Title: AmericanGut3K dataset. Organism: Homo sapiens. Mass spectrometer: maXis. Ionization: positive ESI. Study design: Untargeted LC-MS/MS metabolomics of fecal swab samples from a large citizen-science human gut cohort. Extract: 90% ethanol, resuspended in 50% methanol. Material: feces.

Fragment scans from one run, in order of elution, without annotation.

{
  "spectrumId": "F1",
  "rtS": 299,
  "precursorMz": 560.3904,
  "peak_list": [[89.060, 5], [133.087, 5], [171.139, 100], [172.143, 11], [541.358, 20], [542.361, 4], [558.386, 40]]
}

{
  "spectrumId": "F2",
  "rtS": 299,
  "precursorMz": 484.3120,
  "peak_list": [[103.044, 4], [137.065, 5], [171.139, 100], [172.142, 8], [191.094, 4], [305.132, 3], [361.198, 4], [423.225, 3], [467.279, 5], [468.283, 5], [484.316, 27]]
}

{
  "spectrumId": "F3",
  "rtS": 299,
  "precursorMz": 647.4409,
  "peak_list": [[89.061, 6], [133.087, 8], [171.139, 100], [172.143, 11], [177.114, 4], [629.411, 18], [630.414, 6], [647.441, 27]]
}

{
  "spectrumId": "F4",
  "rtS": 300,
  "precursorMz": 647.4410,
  "peak_list": [[89.061, 7], [133.087, 7], [171.139, 100], [172.143, 10], [629.409, 12], [630.419, 4], [647.442, 17]]
}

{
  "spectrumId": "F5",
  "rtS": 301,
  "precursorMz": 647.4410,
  "peak_list": [[89.061, 8], [133.087, 6], [171.139, 100], [172.143, 11], [629.410, 11], [630.416, 4], [647.442, 18]]
}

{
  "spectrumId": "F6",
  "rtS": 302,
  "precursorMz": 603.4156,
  "peak_list": [[89.061, 6], [133.087, 6], [171.140, 100], [172.143, 12], [585.385, 16], [586.389, 5], [603.413, 14]]
}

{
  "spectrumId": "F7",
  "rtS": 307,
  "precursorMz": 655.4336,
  "peak_list": [[98.986, 5], [145.105, 5], [147.117, 15], [161.135, 5], [199.151, 7], [325.253, 51], [326.255, 22], [353.247, 19], [371.258, 100], [372.265, 29], [373.267, 6], [389.269, 52], [390.273, 8], [655.437, 17]]
}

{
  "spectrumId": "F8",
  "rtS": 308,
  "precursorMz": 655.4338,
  "peak_list": [[98.985, 14], [145.102, 6], [147.114, 11], [213.162, 6], [307.242, 8], [325.255, 49], [326.257, 19], [335.240, 7], [353.253, 12], [371.259, 100], [372.262, 29], [389.270, 57], [390.272, 19], [655.433, 26]]
}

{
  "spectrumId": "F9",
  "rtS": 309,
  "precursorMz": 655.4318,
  "peak_list": [[98.986, 10], [147.119, 20], [213.170, 9], [267.174, 11], [307.239, 15], [325.255, 54], [326.257, 12], [343.133, 26], [353.248, 25], [357.143, 12], [371.261, 100], [372.263, 46], [389.269, 93], [653.272, 13]]
}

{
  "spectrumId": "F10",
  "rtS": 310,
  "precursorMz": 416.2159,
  "peak_list": [[119.087, 100], [120.089, 13], [129.055, 3], [135.082, 11], [136.086, 5], [161.135, 4], [221.153, 3], [281.141, 3], [416.218, 7]]
}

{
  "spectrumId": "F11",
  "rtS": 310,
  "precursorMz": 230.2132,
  "peak_list": [[90.052, 7], [141.958, 9], [141.974, 7], [184.206, 9], [197.156, 5], [200.877, 8], [202.222, 24], [203.221, 8], [212.181, 11], [212.205, 42], [213.201, 6], [230.212, 100]]
}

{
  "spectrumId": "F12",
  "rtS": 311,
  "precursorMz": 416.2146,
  "peak_list": [[119.087, 100], [120.090, 13], [129.056, 3], [133.066, 5], [135.082, 19], [221.153, 3], [416.217, 4]]
}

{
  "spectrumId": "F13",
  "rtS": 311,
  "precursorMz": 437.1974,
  "peak_list": [[119.087, 8], [156.987, 5], [205.070, 6], [217.057, 6], [243.126, 7], [250.163, 7], [363.203, 6], [371.174, 6], [379.249, 6], [409.161, 5], [409.324, 6], [411.182, 5], [430.132, 8], [437.194, 100]]
}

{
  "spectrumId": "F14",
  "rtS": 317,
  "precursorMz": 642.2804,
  "peak_list": [[119.082, 11], [177.112, 14], [183.115, 9], [199.151, 40], [200.152, 14], [323.262, 10], [462.219, 10], [521.235, 21], [579.282, 25], [581.260, 44], [582.262, 13], [639.299, 100], [640.301, 13], [642.282, 48]]
}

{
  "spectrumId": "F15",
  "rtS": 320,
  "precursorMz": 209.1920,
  "peak_list": [[79.056, 13], [81.075, 12], [83.087, 10], [95.087, 12], [107.089, 14], [109.103, 18], [111.120, 11], [113.132, 10], [133.100, 12], [151.071, 9], [166.107, 10], [191.182, 17], [193.973, 14], [209.189, 100]]
}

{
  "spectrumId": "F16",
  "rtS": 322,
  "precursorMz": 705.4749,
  "peak_list": [[135.118, 7], [149.134, 8], [163.148, 5], [211.147, 6], [247.173, 5], [337.252, 6], [339.268, 7], [355.263, 7], [357.280, 100], [358.284, 15], [359.284, 10], [373.270, 12], [374.276, 6], [375.293, 5]]
}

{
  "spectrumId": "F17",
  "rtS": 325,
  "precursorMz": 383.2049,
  "peak_list": [[81.070, 6], [91.055, 5], [107.069, 8], [107.084, 5], [118.079, 5], [119.087, 8], [121.103, 12], [125.096, 7], [133.086, 6], [183.068, 5], [185.087, 5], [207.098, 10], [365.265, 5], [383.205, 100]]
}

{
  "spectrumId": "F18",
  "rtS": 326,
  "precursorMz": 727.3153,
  "peak_list": [[129.074, 8], [133.088, 11], [157.105, 8], [159.120, 9], [225.165, 15], [285.185, 11], [323.269, 11], [605.298, 9], [607.282, 11], [665.316, 14], [667.297, 22], [668.291, 19], [725.340, 31], [727.318, 100]]
}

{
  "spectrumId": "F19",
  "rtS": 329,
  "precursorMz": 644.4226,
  "peak_list": [[87.046, 16], [133.087, 17], [159.119, 23], [160.122, 11], [171.140, 100], [177.110, 13], [213.162, 14], [219.132, 11], [225.166, 16], [285.183, 16], [331.223, 14], [533.976, 12], [641.395, 13], [644.428, 92]]
}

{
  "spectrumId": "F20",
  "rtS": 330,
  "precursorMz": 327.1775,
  "peak_list": [[84.017, 10], [91.057, 12], [94.073, 9], [107.086, 9], [131.086, 14], [149.131, 18], [163.149, 14], [164.122, 11], [185.028, 11], [207.181, 10], [213.052, 11], [271.193, 9], [325.201, 12], [327.181, 100]]
}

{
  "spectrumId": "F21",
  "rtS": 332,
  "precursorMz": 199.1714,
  "peak_list": [[79.053, 6], [117.072, 6], [156.095, 4], [176.091, 4], [197.096, 4], [199.171, 100]]
}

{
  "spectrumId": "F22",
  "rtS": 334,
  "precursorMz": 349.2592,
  "peak_list": [[81.071, 4], [95.087, 15], [109.104, 4], [151.148, 20], [199.171, 100], [200.173, 13], [211.170, 13], [271.191, 16]]
}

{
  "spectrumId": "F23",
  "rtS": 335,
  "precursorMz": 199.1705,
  "peak_list": [[81.071, 1], [85.066, 1], [87.046, 1], [88.079, 2], [95.086, 2], [97.099, 1], [131.092, 1], [143.977, 1], [155.142, 1], [199.171, 100]]
}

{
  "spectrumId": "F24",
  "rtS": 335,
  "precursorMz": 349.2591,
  "peak_list": [[81.071, 4], [95.087, 17], [109.101, 6], [151.149, 22], [199.171, 100], [200.174, 18], [211.170, 11], [271.192, 20]]
}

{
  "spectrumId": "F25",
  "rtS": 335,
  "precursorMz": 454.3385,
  "peak_list": [[199.171, 100], [200.174, 14], [437.311, 18], [438.313, 3], [454.338, 7]]
}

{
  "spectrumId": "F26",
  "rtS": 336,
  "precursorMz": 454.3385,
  "peak_list": [[89.061, 4], [199.171, 100], [200.174, 12], [437.312, 14], [454.339, 7]]
}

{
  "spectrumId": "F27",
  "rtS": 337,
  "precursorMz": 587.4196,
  "peak_list": [[89.061, 4], [133.087, 5], [177.114, 3], [199.171, 100], [200.174, 12], [569.390, 21], [570.392, 6], [587.420, 16]]
}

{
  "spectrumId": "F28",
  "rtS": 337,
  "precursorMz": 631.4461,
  "peak_list": [[89.061, 4], [133.087, 6], [199.171, 100], [200.174, 11], [613.415, 12], [614.421, 3], [631.446, 14]]
}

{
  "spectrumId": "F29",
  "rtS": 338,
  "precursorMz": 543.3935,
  "peak_list": [[89.061, 5], [133.087, 4], [199.171, 100], [200.174, 12], [525.364, 16], [526.367, 5], [543.393, 9]]
}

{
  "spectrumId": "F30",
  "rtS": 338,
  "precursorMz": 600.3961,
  "peak_list": [[87.044, 4], [89.061, 8], [103.039, 6], [109.104, 4], [199.138, 3], [199.171, 100], [200.174, 18], [201.178, 3], [323.175, 4], [583.379, 8], [584.367, 3], [600.399, 52]]
}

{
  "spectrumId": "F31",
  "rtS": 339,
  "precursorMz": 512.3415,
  "peak_list": [[103.042, 4], [199.171, 100], [200.174, 12], [339.297, 5], [512.347, 24]]
}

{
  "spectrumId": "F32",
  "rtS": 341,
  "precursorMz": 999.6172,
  "peak_list": [[145.103, 34], [163.149, 36], [173.134, 35], [201.163, 32], [235.137, 32], [349.185, 33], [391.295, 38], [409.314, 29], [435.289, 50], [437.306, 100], [455.315, 29], [481.295, 41], [483.309, 29], [999.626, 31]]
}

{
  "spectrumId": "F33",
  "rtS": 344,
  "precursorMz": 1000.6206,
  "peak_list": [[175.148, 22], [187.148, 21], [189.167, 20], [191.145, 30], [201.165, 25], [235.138, 21], [391.304, 24], [435.289, 32], [437.304, 100], [438.306, 20], [451.289, 19], [455.314, 24], [481.297, 33], [1000.614, 28]]
}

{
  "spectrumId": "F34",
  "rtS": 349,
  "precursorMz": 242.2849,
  "peak_list": [[77.007, 4], [83.090, 5], [97.103, 11], [125.099, 4], [183.176, 23], [184.174, 3], [189.132, 6], [196.953, 6], [201.859, 3], [242.287, 100]]
}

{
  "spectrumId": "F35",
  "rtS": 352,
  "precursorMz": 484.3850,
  "peak_list": [[85.103, 7], [87.044, 3], [89.061, 48], [133.088, 35], [141.163, 4], [177.115, 17], [239.155, 4], [273.250, 3], [309.190, 4], [327.202, 49], [328.205, 9], [467.357, 100], [468.364, 20], [484.388, 89]]
}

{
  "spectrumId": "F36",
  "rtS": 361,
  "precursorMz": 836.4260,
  "peak_list": [[131.087, 27], [181.103, 42], [195.120, 34], [279.210, 100], [280.210, 30], [339.233, 97], [340.231, 43], [399.256, 70], [459.278, 42], [759.382, 93], [760.385, 43], [781.353, 53], [834.453, 29], [836.419, 76]]
}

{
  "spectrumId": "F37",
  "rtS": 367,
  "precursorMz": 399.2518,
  "peak_list": [[83.087, 4], [101.097, 32], [119.089, 4], [143.011, 6], [199.075, 64], [200.077, 5], [299.164, 100], [300.168, 7], [301.167, 3], [343.193, 3], [397.274, 4], [399.253, 65]]
}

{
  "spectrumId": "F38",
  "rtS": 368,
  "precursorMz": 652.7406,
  "peak_list": [[85.103, 23], [87.045, 25], [89.061, 89], [121.067, 29], [133.087, 100], [177.114, 45], [210.119, 18], [221.139, 23], [247.207, 40], [291.233, 28], [645.064, 18], [650.748, 62], [651.083, 45], [652.735, 42]]
}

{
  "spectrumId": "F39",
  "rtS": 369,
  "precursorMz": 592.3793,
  "peak_list": [[85.102, 27], [87.046, 19], [89.061, 100], [121.065, 30], [127.149, 17], [133.087, 99], [147.081, 19], [175.098, 15], [177.113, 61], [221.140, 29], [247.207, 46], [291.231, 28], [451.230, 15], [592.384, 28]]
}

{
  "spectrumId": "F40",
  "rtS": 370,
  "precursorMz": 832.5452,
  "peak_list": [[87.045, 15], [89.061, 42], [121.067, 12], [133.087, 60], [165.093, 14], [177.114, 40], [221.138, 12], [227.201, 71], [228.204, 12], [247.207, 34], [291.233, 31], [407.201, 12], [824.040, 12], [832.547, 100]]
}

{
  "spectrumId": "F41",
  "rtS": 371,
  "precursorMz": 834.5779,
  "peak_list": [[87.045, 3], [89.061, 10], [133.088, 14], [177.114, 8], [227.202, 100], [228.206, 18], [832.547, 16], [833.049, 14], [834.579, 42]]
}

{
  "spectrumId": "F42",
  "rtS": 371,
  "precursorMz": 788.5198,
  "peak_list": [[87.045, 4], [89.061, 17], [121.067, 4], [133.087, 25], [165.093, 4], [177.113, 10], [221.141, 6], [227.203, 100], [228.206, 10], [247.207, 9], [291.234, 6], [780.010, 7], [780.511, 4], [788.522, 38]]
}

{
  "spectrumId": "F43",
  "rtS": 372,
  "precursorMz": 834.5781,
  "peak_list": [[89.061, 8], [133.087, 9], [177.113, 5], [227.202, 100], [228.205, 13], [817.553, 6], [832.548, 8], [833.047, 5], [834.578, 82]]
}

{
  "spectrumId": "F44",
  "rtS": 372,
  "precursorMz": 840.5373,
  "peak_list": [[89.061, 2], [133.088, 2], [227.202, 10], [228.205, 5], [229.210, 2], [639.358, 2], [836.588, 5], [837.503, 3], [837.585, 3], [838.010, 4], [838.505, 2], [840.537, 100]]
}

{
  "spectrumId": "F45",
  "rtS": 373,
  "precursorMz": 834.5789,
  "peak_list": [[89.061, 7], [133.087, 8], [177.113, 4], [227.202, 100], [228.205, 15], [817.551, 3], [834.578, 48]]
}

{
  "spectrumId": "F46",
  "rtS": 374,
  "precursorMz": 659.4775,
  "peak_list": [[89.061, 6], [133.087, 6], [227.202, 100], [228.206, 15], [641.448, 9], [642.452, 3], [659.477, 14]]
}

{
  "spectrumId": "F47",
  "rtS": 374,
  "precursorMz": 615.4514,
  "peak_list": [[89.061, 5], [133.087, 5], [227.202, 100], [228.206, 15], [597.421, 10], [598.425, 4], [615.451, 11]]
}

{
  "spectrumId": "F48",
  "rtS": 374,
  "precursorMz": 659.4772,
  "peak_list": [[89.061, 5], [133.087, 6], [227.202, 100], [228.205, 14], [641.447, 14], [642.450, 5], [659.477, 22]]
}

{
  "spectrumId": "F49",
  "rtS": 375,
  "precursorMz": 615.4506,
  "peak_list": [[89.061, 4], [133.087, 5], [227.202, 100], [228.205, 14], [597.421, 11], [598.425, 4], [615.451, 12]]
}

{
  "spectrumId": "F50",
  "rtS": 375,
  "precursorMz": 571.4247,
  "peak_list": [[89.061, 4], [133.087, 5], [227.202, 100], [228.206, 15], [553.395, 14], [554.397, 4], [571.424, 8]]
}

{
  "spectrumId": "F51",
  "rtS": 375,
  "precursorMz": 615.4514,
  "peak_list": [[89.061, 4], [133.087, 5], [177.114, 3], [227.202, 100], [228.205, 15], [597.421, 16], [598.424, 5], [615.450, 18]]
}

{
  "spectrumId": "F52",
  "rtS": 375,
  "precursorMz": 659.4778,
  "peak_list": [[89.061, 5], [133.087, 6], [227.202, 100], [228.206, 16], [641.448, 9], [642.451, 3], [659.478, 14]]
}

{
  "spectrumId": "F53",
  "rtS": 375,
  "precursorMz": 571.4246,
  "peak_list": [[89.061, 4], [133.088, 4], [227.202, 100], [228.205, 15], [553.395, 14], [554.398, 5], [571.425, 9]]
}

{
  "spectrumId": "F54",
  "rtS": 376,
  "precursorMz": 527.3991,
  "peak_list": [[89.061, 3], [133.087, 3], [227.202, 100], [228.205, 14], [509.370, 15], [510.373, 5], [527.398, 5]]
}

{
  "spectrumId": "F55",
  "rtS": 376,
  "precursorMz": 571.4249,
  "peak_list": [[133.087, 4], [227.202, 100], [228.205, 15], [553.395, 18], [554.398, 5], [571.425, 13]]
}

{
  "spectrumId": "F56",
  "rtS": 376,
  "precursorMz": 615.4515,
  "peak_list": [[89.061, 5], [133.088, 5], [227.202, 100], [228.205, 15], [597.422, 11], [598.425, 4], [615.451, 11]]
}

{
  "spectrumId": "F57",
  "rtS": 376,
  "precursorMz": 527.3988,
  "peak_list": [[227.202, 100], [228.206, 14], [509.369, 15], [510.372, 5], [527.399, 5]]
}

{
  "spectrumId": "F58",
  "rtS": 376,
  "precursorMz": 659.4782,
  "peak_list": [[89.061, 5], [133.087, 6], [227.202, 100], [228.206, 16], [641.448, 10], [642.451, 4], [659.476, 17]]
}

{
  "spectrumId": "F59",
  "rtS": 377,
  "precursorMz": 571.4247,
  "peak_list": [[133.087, 4], [227.202, 100], [228.205, 14], [553.395, 15], [554.398, 4], [571.425, 9]]
}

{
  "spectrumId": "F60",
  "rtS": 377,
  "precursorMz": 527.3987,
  "peak_list": [[227.202, 100], [228.205, 14], [509.368, 14], [510.373, 4], [527.398, 4]]
}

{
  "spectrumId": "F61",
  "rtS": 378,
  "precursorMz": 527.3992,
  "peak_list": [[89.061, 3], [133.087, 3], [227.202, 100], [228.205, 14], [509.370, 16], [510.372, 5], [527.397, 4]]
}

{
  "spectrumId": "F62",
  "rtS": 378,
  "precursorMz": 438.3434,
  "peak_list": [[227.202, 100], [228.205, 17], [421.318, 10]]
}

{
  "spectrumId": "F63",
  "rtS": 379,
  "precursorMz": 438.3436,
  "peak_list": [[227.202, 100], [228.206, 14], [421.319, 13]]
}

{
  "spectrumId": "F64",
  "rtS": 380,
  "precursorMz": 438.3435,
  "peak_list": [[227.202, 100], [228.205, 16], [421.317, 13], [438.346, 5]]
}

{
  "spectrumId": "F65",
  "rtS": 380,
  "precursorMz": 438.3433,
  "peak_list": [[227.202, 100], [228.206, 18], [421.317, 14], [422.320, 3], [438.344, 4]]
}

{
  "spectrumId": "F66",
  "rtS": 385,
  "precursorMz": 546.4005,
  "peak_list": [[89.061, 17], [121.066, 11], [133.088, 22], [165.092, 6], [177.115, 11], [231.211, 6], [247.205, 16], [291.234, 13], [403.230, 9], [411.276, 9], [471.297, 14], [529.374, 64], [530.375, 17], [546.403, 100]]
}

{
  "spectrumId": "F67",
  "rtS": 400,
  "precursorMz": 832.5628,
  "peak_list": [[87.046, 22], [121.103, 5], [124.077, 5], [131.078, 6], [133.089, 7], [166.092, 8], [187.137, 5], [189.168, 7], [227.202, 100], [228.207, 24], [269.205, 5], [829.524, 10], [830.523, 10], [832.566, 49]]
}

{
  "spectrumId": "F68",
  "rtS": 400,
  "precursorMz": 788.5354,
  "peak_list": [[87.046, 28], [89.061, 6], [95.088, 5], [133.087, 7], [227.202, 86], [228.209, 12], [309.263, 5], [669.374, 6], [729.405, 12], [785.419, 10], [785.494, 11], [786.459, 5], [786.505, 8], [788.537, 100]]
}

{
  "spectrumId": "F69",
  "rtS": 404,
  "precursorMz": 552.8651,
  "peak_list": [[89.061, 13], [117.057, 5], [133.086, 10], [177.114, 11], [227.201, 10], [243.154, 5], [255.233, 100], [256.240, 20], [315.265, 5], [493.273, 5], [549.333, 4], [550.347, 7], [551.318, 6], [552.868, 17]]
}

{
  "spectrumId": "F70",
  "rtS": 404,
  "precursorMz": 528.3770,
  "peak_list": [[81.070, 6], [89.061, 16], [133.085, 7], [175.100, 4], [177.110, 6], [191.773, 4], [255.233, 100], [256.239, 11], [315.216, 5], [509.403, 7], [525.315, 5], [525.347, 7], [526.347, 8], [528.378, 9]]
}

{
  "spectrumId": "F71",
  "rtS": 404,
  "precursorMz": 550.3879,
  "peak_list": [[87.047, 6], [89.060, 9], [133.090, 11], [177.112, 11], [221.139, 6], [231.214, 16], [255.233, 100], [256.238, 19], [265.167, 8], [298.166, 5], [471.302, 6], [541.873, 7], [542.383, 5], [548.332, 8]]
}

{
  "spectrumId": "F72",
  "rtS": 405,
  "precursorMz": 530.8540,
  "peak_list": [[87.045, 3], [89.061, 13], [102.069, 5], [109.102, 3], [133.088, 19], [177.116, 4], [188.107, 4], [255.233, 100], [256.238, 22], [522.347, 6], [522.843, 5], [525.286, 4], [529.341, 7], [530.860, 8]]
}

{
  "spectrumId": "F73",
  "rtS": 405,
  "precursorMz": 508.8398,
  "peak_list": [[89.060, 12], [133.088, 9], [177.112, 6], [210.117, 4], [211.207, 5], [221.138, 3], [255.234, 100], [256.236, 15], [447.274, 3], [500.827, 4], [507.296, 6]]
}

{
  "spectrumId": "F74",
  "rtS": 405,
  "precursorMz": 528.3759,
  "peak_list": [[85.103, 3], [89.062, 11], [131.072, 6], [133.087, 9], [144.081, 3], [177.116, 4], [210.115, 3], [227.203, 8], [255.185, 3], [255.234, 100], [256.237, 15], [257.240, 3], [509.413, 4], [525.302, 4]]
}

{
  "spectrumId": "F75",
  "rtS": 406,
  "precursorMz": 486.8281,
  "peak_list": [[89.062, 9], [133.087, 10], [144.079, 4], [177.112, 3], [211.212, 6], [221.138, 6], [255.234, 100], [256.239, 16], [478.316, 3], [485.314, 6]]
}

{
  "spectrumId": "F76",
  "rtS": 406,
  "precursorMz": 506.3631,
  "peak_list": [[89.061, 5], [133.088, 9], [177.114, 5], [199.125, 3], [221.141, 3], [255.234, 100], [256.235, 31], [500.319, 4]]
}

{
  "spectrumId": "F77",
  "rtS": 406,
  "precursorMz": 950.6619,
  "peak_list": [[89.061, 6], [133.086, 7], [255.234, 100], [256.237, 22], [299.257, 3], [950.664, 51]]
}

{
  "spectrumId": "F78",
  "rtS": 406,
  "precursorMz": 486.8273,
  "peak_list": [[89.060, 9], [95.086, 4], [133.085, 5], [177.114, 5], [188.102, 3], [210.117, 3], [211.205, 7], [221.149, 3], [232.132, 3], [233.225, 4], [255.233, 100], [256.236, 19], [478.320, 4], [485.303, 3]]
}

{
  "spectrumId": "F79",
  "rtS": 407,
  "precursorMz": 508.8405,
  "peak_list": [[89.062, 8], [95.088, 3], [133.087, 7], [166.094, 4], [177.111, 3], [188.102, 4], [211.208, 7], [221.146, 3], [227.204, 14], [255.233, 100], [256.235, 19], [447.272, 3], [500.329, 9], [507.290, 7]]
}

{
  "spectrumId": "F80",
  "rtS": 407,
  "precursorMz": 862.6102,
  "peak_list": [[89.061, 6], [133.088, 7], [177.113, 5], [255.234, 100], [256.237, 19], [862.609, 35]]
}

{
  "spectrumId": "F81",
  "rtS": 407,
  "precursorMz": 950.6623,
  "peak_list": [[89.061, 9], [133.087, 13], [177.114, 4], [255.233, 100], [256.238, 18], [950.661, 43]]
}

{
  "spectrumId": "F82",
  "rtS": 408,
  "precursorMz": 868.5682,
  "peak_list": [[133.088, 1], [255.234, 10], [256.237, 7], [257.242, 2], [639.356, 3], [864.616, 6], [865.614, 2], [868.568, 100]]
}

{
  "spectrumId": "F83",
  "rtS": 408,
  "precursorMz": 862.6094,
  "peak_list": [[89.061, 6], [133.087, 8], [177.114, 4], [255.233, 100], [256.238, 17], [845.583, 5], [862.609, 75]]
}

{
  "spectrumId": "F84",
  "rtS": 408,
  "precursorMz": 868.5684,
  "peak_list": [[133.087, 2], [255.233, 11], [256.237, 8], [257.242, 4], [639.357, 4], [864.618, 8], [865.619, 3], [868.568, 100]]
}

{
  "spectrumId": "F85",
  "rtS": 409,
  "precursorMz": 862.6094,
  "peak_list": [[89.061, 7], [133.087, 8], [177.113, 4], [255.233, 100], [256.237, 16], [845.581, 3], [862.610, 43]]
}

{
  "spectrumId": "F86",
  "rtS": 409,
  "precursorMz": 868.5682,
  "peak_list": [[89.061, 2], [255.233, 9], [256.237, 10], [257.239, 2], [639.351, 2], [864.617, 6], [865.616, 4], [868.568, 100]]
}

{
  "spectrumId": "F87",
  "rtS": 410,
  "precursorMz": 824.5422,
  "peak_list": [[89.061, 1], [255.234, 6], [256.235, 5], [257.239, 2], [595.329, 3], [820.593, 5], [821.595, 3], [824.543, 100]]
}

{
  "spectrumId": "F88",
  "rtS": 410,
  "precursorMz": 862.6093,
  "peak_list": [[89.060, 6], [133.088, 9], [255.233, 100], [256.236, 16], [862.610, 44]]
}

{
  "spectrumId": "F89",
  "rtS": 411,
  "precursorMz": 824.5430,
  "peak_list": [[89.061, 2], [133.087, 2], [255.234, 7], [256.235, 5], [257.238, 2], [595.328, 3], [820.587, 6], [821.597, 2], [824.542, 100]]
}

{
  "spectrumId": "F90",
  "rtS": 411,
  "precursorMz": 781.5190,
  "peak_list": [[779.513, 100], [781.521, 11]]
}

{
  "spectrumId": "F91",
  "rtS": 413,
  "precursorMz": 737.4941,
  "peak_list": [[735.487, 100], [737.493, 10]]
}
